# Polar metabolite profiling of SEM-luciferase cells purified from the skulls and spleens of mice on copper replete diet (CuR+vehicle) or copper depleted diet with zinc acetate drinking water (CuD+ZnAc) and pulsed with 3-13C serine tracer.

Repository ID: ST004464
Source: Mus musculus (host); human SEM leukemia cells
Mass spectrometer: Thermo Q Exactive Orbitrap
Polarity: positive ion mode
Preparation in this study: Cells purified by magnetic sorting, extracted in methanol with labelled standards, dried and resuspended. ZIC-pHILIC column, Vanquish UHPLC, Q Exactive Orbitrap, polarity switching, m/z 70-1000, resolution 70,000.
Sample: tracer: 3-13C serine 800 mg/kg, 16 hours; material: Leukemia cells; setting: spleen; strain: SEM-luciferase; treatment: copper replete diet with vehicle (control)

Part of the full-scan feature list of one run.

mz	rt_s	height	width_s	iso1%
211.017	418	1.6e5	21	-
146.044	418	1.3e5	14	-
306.118	419	2.6e5	17	-
116.107	419	2.5e5	32	-
231.045	420	2.1e5	12	-
353.308	420	1.8e5	47	-
126.054	420	1.6e5	9	-
190.034	420	1.4e5	7	-
429.183	420	1.4e5	10	-
384.131	422	1.0e6	23	21
271.035	422	2.8e5	38	-
442.177	422	2.5e5	20	-
834.569	422	1.6e5	9	-
140.081	423	1.7e5	28	-
247.073	424	2.5e5	18	-
356.263	424	1.4e5	14	-
228.228	424	1.3e5	9	-
163.132	425	1.2e5	8	-
406.110	426	1.2e6	22	19
151.096	426	2.1e5	24	-
309.029	426	2.0e5	21	-
144.157	426	1.5e5	10	-
85.076	426	1.3e5	8	-
234.144	426	1.2e5	9	-
141.138	427	9.8e5	131	-
361.192	427	5.4e5	21	-
168.157	427	1.9e5	53	-
406.999	427	1.9e5	16	-
203.137	427	1.6e5	21	-
294.106	427	1.4e5	15	-
422.084	427	1.3e5	14	-
461.181	427	1.2e5	15	-
302.232	429	4.2e5	64	-
119.085	429	2.6e5	14	-
165.018	429	1.6e5	7	-
203.061	429	1.5e5	5	-
87.091	429	1.5e5	10	-
790.591	429	1.5e5	9	-
347.081	429	1.2e5	7	-
244.148	429	1.1e5	12	-
143.154	430	1.7e6	91	-
185.164	430	1.3e5	9	-
131.162	431	6.3e5	57	-
472.310	431	1.7e5	24	-
560.009	431	1.3e5	9	-
313.980	432	8.4e5	37	-
280.153	432	1.5e5	16	-
327.973	433	6.9e5	14	-
247.134	433	4.9e5	21	-
329.969	433	3.0e5	12	-
228.050	433	2.1e5	29	-
300.066	434	3.8e5	20	-
334.019	434	2.1e5	13	-
429.363	434	1.6e5	23	-
332.025	435	7.5e5	13	-
332.969	435	5.8e5	16	-
666.098	435	5.6e5	15	-
260.153	435	3.3e5	24	-
336.963	435	3.1e5	15	-
326.975	435	2.7e5	16	-
202.179	435	2.6e5	80	-
119.085	435	1.8e5	8	-
205.095	435	1.4e5	9	-
305.099	437	6.5e5	13	-
291.002	437	5.9e5	15	-
367.075	437	5.7e5	28	-
259.043	437	4.5e5	25	-
276.186	437	4.2e5	71	-
186.196	437	4.0e5	56	-
790.590	437	2.1e5	9	-
292.106	438	8.0e5	14	-
334.965	438	4.6e5	16	-
143.117	438	2.5e5	17	-
235.100	439	6.8e5	13	-
234.072	439	5.5e5	31	-
101.071	439	5.1e5	16	-
117.113	439	4.9e5	13	-
153.090	439	3.8e5	22	-
117.138	439	3.5e5	49	-
297.123	439	2.3e5	58	-
298.085	439	2.3e5	47	-
255.201	439	2.2e5	20	-
328.971	439	2.1e5	7	-
159.148	439	1.7e5	20	-
235.185	439	1.7e5	6	-
252.138	440	1.7e6	16	-
401.192	440	1.4e6	16	27
205.066	440	1.2e6	11	-
73.076	440	1.1e6	8	-
160.060	440	1.0e6	24	-
90.091	440	7.9e5	25	-
112.087	440	4.7e5	9	-
174.087	440	4.0e5	18	-
230.023	440	3.6e5	20	-
97.076	440	3.4e5	6	-
143.081	440	2.5e5	11	-
319.050	440	2.1e5	14	-
256.088	441	1.5e6	14	-
322.093	441	1.4e6	10	-
100.112	441	1.3e6	88	-
